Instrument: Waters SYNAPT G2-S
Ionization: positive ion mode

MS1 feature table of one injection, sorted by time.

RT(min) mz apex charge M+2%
10.20 241.203 2.5e3 - -
10.20 625.922 2.4e3 - -
10.20 661.491 2.3e3 - -
10.20 267.158 2.0e3 - -
10.25 340.761 4.2e3 2 -
10.25 677.474 2.7e3 - -
10.25 836.596 2.3e3 - -
10.25 331.215 2.2e3 - -
10.30 437.314 2.5e3 - -
10.30 474.863 2.3e3 - -
10.30 579.863 1.9e3 - -
10.35 663.494 1.3e4 1 -
10.35 641.514 4.7e3 1 -
10.35 148.112 3.1e3 - -
10.35 427.283 2.3e3 - -
10.40 700.557 2.0e3 - -
10.40 729.505 2.0e3 - -
10.40 626.422 1.9e3 - -
10.45 441.323 3.0e3 - -
10.45 321.131 2.9e3 - -
10.45 491.374 2.4e3 - -
10.45 617.886 2.4e3 - -
10.45 118.123 2.2e3 - -
10.45 749.038 2.0e3 - -
10.45 641.590 2.0e3 - -
10.50 335.125 1.1e4 - -
10.50 409.279 4.2e3 - -
10.50 640.535 2.2e3 - -
10.50 151.097 2.1e3 - -
10.50 85.101 2.1e3 - -
10.50 632.395 2.1e3 - -
10.56 513.324 2.2e3 - -
10.61 617.451 3.0e3 - -
10.61 682.634 2.5e3 - -
10.61 199.181 2.5e3 - -
10.61 706.488 2.5e3 - -
10.61 135.117 2.3e3 - -
10.61 494.566 2.2e3 - -
10.61 693.622 1.9e3 - -
10.68 567.384 1.2e4 - -
10.68 495.266 3.2e3 - -
10.68 252.144 2.7e3 - -
10.68 135.044 2.1e3 - -
10.68 411.310 2.1e3 - -
10.68 152.989 1.9e3 - -
10.68 717.506 1.9e3 - -
10.73 392.289 3.3e3 - -
10.73 336.129 2.6e3 - -
10.73 799.557 2.1e3 - -
10.79 876.587 1.4e4 1 -
10.79 684.204 1.2e4 1 -
10.79 860.614 7.4e3 - -
10.84 823.608 9.0e3 - -
10.84 553.639 3.2e3 - -
10.84 687.202 2.8e3 - -
10.84 240.170 1.9e3 - -
10.89 523.472 1.3e4 1 -
10.89 563.464 1.0e4 1 -
10.89 310.236 2.3e3 - -
10.89 289.253 2.1e3 - -
10.89 977.777 2.0e3 - -
10.94 144.982 2.8e3 - -
10.94 683.926 2.7e3 - -
10.94 198.185 2.1e3 - -
10.94 601.477 2.1e3 - -
10.99 233.078 9.5e3 - -
10.99 784.582 9.3e3 - -
10.99 267.172 2.4e3 - -
10.99 241.203 2.1e3 - -
11.04 229.141 1.2e4 - -
11.04 705.939 2.7e3 - -
11.04 519.386 2.6e3 - -
11.04 477.306 2.1e3 - -
11.09 385.235 2.2e3 - -
11.09 74.097 2.0e3 - -
11.17 609.881 3.1e3 - -
11.17 285.242 3.1e3 - -
11.17 210.160 2.0e3 - -
11.22 617.514 6.0e3 - -
11.22 651.473 2.0e3 - -
11.22 722.503 1.9e3 - -
11.32 790.552 3.0e3 - -
11.32 299.258 2.1e3 - -
11.32 626.423 2.0e3 - -
11.37 751.524 8.8e3 1 -
11.37 878.586 7.8e3 - -
11.37 823.608 7.4e3 - -
11.37 807.635 6.6e3 - -
11.47 665.516 3.4e3 - -
11.47 273.167 2.7e3 - -
11.47 331.216 2.1e3 - -
11.52 267.158 2.2e3 - -
11.52 591.439 2.0e3 - -
11.57 264.269 8.1e3 - -
11.57 195.149 2.4e3 - -
11.57 623.888 2.2e3 - -
11.57 447.346 2.1e3 - -
11.65 560.503 3.8e3 - -
11.65 97.076 2.8e3 - -
11.65 778.046 2.3e3 - -
